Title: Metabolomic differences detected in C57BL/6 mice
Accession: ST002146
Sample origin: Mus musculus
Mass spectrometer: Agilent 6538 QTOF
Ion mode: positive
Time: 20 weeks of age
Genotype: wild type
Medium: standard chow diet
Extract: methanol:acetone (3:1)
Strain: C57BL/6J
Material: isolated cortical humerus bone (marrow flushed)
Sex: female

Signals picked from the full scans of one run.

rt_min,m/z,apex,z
23.16,802.797,3.0e3,-
23.16,862.797,1.9e3,-
23.18,162.992,3.8e3,-
23.18,750.783,3.0e3,-
23.18,614.810,2.7e3,-
23.18,369.252,1.7e3,-
23.18,557.866,1.7e3,-
23.21,289.155,3.2e3,-
23.21,548.818,2.1e3,-
23.21,1049.747,1.7e3,-
23.21,965.775,1.6e3,-
23.23,558.852,3.1e3,-
23.23,410.847,2.3e3,-
23.23,981.763,2.0e3,-
23.23,231.058,1.9e3,-
23.23,460.919,1.7e3,-
23.23,1160.706,1.4e3,-
23.23,337.097,1.4e3,-
23.23,163.130,1.4e3,-
23.25,938.769,3.1e3,-
23.25,693.834,2.5e3,-
23.25,204.058,1.5e3,-
23.27,116.102,2.8e3,-
23.27,269.991,1.9e3,-
23.27,218.103,1.7e3,-
23.27,291.110,1.5e3,-
23.30,305.148,5.5e3,1
23.30,1158.707,1.8e3,-
23.30,794.806,1.5e3,-
23.30,1092.727,1.5e3,-
23.32,626.838,3.4e3,-
23.32,490.861,3.2e3,-
23.32,213.144,3.0e3,-
23.32,709.810,1.9e3,-
23.32,165.135,1.8e3,-
23.32,641.825,1.6e3,-
23.32,772.841,1.4e3,-
23.34,966.773,2.6e3,-
23.34,1144.753,1.7e3,-
23.34,1294.677,1.4e3,-
23.34,170.959,1.4e3,-
23.34,295.936,1.3e3,-
23.37,1022.730,2.6e3,-
23.37,394.876,1.9e3,-
23.37,240.171,1.6e3,-
23.37,708.800,1.6e3,-
23.37,776.790,1.6e3,-
23.39,447.894,3.4e3,-
23.39,389.243,2.8e3,-
23.39,610.902,1.9e3,-
23.39,163.125,1.9e3,-
23.39,149.110,1.8e3,-
23.39,678.892,1.6e3,-
23.39,677.859,1.3e3,-
23.39,949.807,1.3e3,-
23.41,139.100,6.6e3,-
23.41,175.030,2.8e3,-
23.41,718.845,2.2e3,-
23.41,165.139,1.3e3,-
23.43,694.824,3.7e3,-
23.43,734.802,2.4e3,-
23.43,965.791,1.9e3,-
23.46,289.119,3.0e3,-
23.46,126.969,2.3e3,-
23.46,752.785,1.5e3,-
23.46,788.866,1.4e3,-
23.46,720.879,1.3e3,-
23.48,305.154,5.5e3,1
23.48,354.892,2.4e3,-
23.48,693.843,2.0e3,-
23.50,107.965,4.3e3,-
23.50,162.996,3.8e3,-
23.50,870.783,3.2e3,-
23.50,786.826,3.1e3,-
23.50,990.787,2.6e3,-
23.50,116.106,2.6e3,-
23.50,282.277,2.2e3,-
23.50,746.881,2.1e3,-
23.50,800.848,2.1e3,-
23.50,333.144,1.6e3,-
23.50,664.874,1.3e3,-
23.52,839.831,3.2e3,-
23.52,1016.790,3.0e3,-
23.52,499.901,1.8e3,-
23.52,844.780,1.8e3,-
23.52,1076.775,1.7e3,-
23.52,998.761,1.3e3,-
23.52,859.821,1.3e3,-
23.55,734.812,2.3e3,-
23.55,242.277,1.6e3,-
23.55,664.883,1.4e3,-
23.55,1194.744,1.4e3,-
23.55,379.907,1.4e3,-
23.57,872.819,2.5e3,-
23.57,693.834,2.3e3,-
23.57,269.985,2.1e3,-
23.57,1179.764,1.7e3,-
23.57,1090.716,1.7e3,-
23.57,1101.758,1.6e3,-
23.57,1278.696,1.4e3,-
23.57,355.279,1.3e3,-
23.59,336.925,7.3e3,-
23.59,1168.732,3.6e3,-
23.59,133.956,3.0e3,-
23.59,907.817,2.8e3,-
23.59,1111.780,2.3e3,-
23.59,121.964,2.0e3,-
23.59,392.930,1.7e3,-
23.59,950.842,1.6e3,-
23.59,1262.732,1.4e3,-
23.59,636.874,1.4e3,-
23.59,1228.688,1.4e3,-
23.59,1044.789,1.3e3,-
23.59,939.781,1.3e3,-
23.62,404.912,6.3e3,-
23.62,830.796,3.2e3,-
23.62,1238.719,1.9e3,-
23.62,609.871,1.7e3,-
23.62,1033.766,1.6e3,-
23.62,901.802,1.6e3,-
23.62,303.135,1.6e3,-
23.62,548.826,1.5e3,-
23.62,412.844,1.4e3,-
23.62,1440.679,1.4e3,-
23.62,1346.686,1.3e3,-
23.62,1017.792,1.3e3,-
23.64,404.905,6.3e3,-
23.64,964.773,6.2e3,1
23.64,812.830,4.8e3,-
23.64,762.809,3.7e3,-
23.64,1314.731,3.4e3,1
23.64,975.803,3.1e3,1
23.64,1084.776,2.8e3,-
23.64,530.847,2.4e3,-
23.64,804.829,2.2e3,-
23.64,1220.747,2.0e3,1
23.64,814.864,2.0e3,-
23.64,1212.748,1.5e3,-
23.64,324.322,1.5e3,-
23.64,704.861,1.5e3,-
23.64,1086.810,1.5e3,-
23.64,956.744,1.4e3,-
23.64,1330.716,1.4e3,-
23.64,541.882,1.4e3,-
23.66,1246.746,4.8e3,-
23.66,854.815,3.5e3,-
23.66,736.849,2.2e3,-
23.66,1195.748,1.9e3,-
23.66,1154.797,1.4e3,-
23.68,176.141,4.4e3,-
23.68,437.190,3.9e3,-
23.68,1236.721,3.7e3,-
23.68,245.095,3.3e3,-
23.68,1382.719,3.2e3,-
23.68,1034.758,2.3e3,-
23.68,1074.742,2.2e3,1
23.68,935.797,1.3e3,-
23.71,1152.763,2.7e3,-
23.71,940.804,2.5e3,-
23.71,804.838,2.3e3,-
23.71,317.116,1.9e3,-
23.71,1170.730,1.8e3,-
23.71,231.053,1.8e3,-
23.71,568.886,1.7e3,-
23.71,369.252,1.7e3,-
23.71,1288.739,1.4e3,-
23.71,914.812,1.4e3,-
23.73,472.898,7.9e3,-
23.73,1008.790,2.6e3,-
23.73,228.954,2.4e3,-
23.73,1450.704,2.1e3,-
23.73,1210.717,2.0e3,-
23.73,1263.734,1.6e3,-
23.73,1374.687,1.4e3,-
23.75,1110.775,7.6e3,-
23.75,1178.759,6.0e3,-
23.75,1032.760,4.7e3,-
23.75,880.816,4.5e3,1
23.75,1100.747,4.2e3,-
23.75,116.102,2.5e3,-
23.75,1304.705,2.4e3,-
23.75,1142.732,2.2e3,-
23.75,596.894,2.0e3,-
23.75,982.783,1.3e3,-
23.75,1518.697,1.3e3,-
23.77,213.139,2.0e3,-
23.77,1102.746,1.8e3,-
23.77,610.902,1.8e3,-
23.77,1169.743,1.6e3,-
23.77,1144.765,1.6e3,-
23.77,956.788,1.4e3,-
23.80,139.104,6.6e3,-
23.80,744.839,6.4e3,1
23.80,898.785,3.1e3,-
23.80,719.843,3.0e3,-
23.80,1043.791,2.3e3,-
23.80,1247.746,1.6e3,-
23.80,867.809,1.5e3,-
23.80,1237.730,1.4e3,-
23.80,410.854,1.3e3,-
